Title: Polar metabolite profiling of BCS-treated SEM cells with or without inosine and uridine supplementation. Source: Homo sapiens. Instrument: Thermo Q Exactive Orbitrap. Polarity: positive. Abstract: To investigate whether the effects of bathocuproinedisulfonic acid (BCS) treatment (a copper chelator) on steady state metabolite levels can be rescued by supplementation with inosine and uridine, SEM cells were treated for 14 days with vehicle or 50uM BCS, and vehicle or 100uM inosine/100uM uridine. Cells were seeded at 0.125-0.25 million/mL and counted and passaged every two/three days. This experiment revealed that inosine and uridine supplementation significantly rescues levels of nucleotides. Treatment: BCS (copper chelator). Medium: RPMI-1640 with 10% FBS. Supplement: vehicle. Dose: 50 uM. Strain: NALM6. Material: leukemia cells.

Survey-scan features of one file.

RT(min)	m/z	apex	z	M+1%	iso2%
5.85	240.109	1.2e6	-	-	-
5.87	418.961	8.8e6	-	-	-
5.90	116.071	2.3e8	1	0	-
5.90	122.084	1.4e7	-	-	-
5.94	102.128	1.9e6	1	9	-
5.94	116.037	1.2e6	1	6	-
5.96	70.065	6.7e6	1	6	-
5.98	116.071	2.4e8	1	6	-
5.98	122.084	1.6e7	-	-	-
6.00	158.154	2.4e6	1	10	-
6.02	70.065	6.4e6	1	6	-
6.02	116.074	1.7e6	-	-	-
6.04	434.935	1.7e6	1	16	-
6.04	419.964	1.5e6	-	-	-
6.06	814.932	4.9e6	1	35	26
6.08	836.913	1.2e6	1	37	22
6.10	120.065	6.9e6	-	-	-
6.14	165.051	1.2e6	1	12	-
6.17	130.123	3.8e6	1	7	-
6.19	120.065	1.1e7	-	-	-
6.21	130.050	1.5e6	-	-	-
6.23	461.358	1.4e6	-	-	-
6.33	378.139	1.4e7	1	17	4
6.33	321.129	1.3e6	1	14	-
6.35	285.058	4.3e6	1	11	-
6.35	145.100	3.1e6	-	-	-
6.35	74.096	1.9e6	-	-	-
6.35	139.050	1.8e6	-	-	-
6.37	120.065	1.1e7	-	-	-
6.37	170.092	2.2e6	1	8	-
6.37	206.102	2.1e6	1	11	-
6.37	275.087	1.6e6	-	-	-
6.37	442.099	1.5e6	1	14	-
6.37	322.076	1.3e6	1	11	-
6.38	263.076	9.5e7	1	12	2
6.38	245.065	3.0e7	1	11	2
6.38	182.081	2.8e7	1	10	1
6.38	192.108	1.8e7	-	-	-
6.38	136.076	7.4e6	1	9	-
6.38	115.039	4.8e6	1	5	-
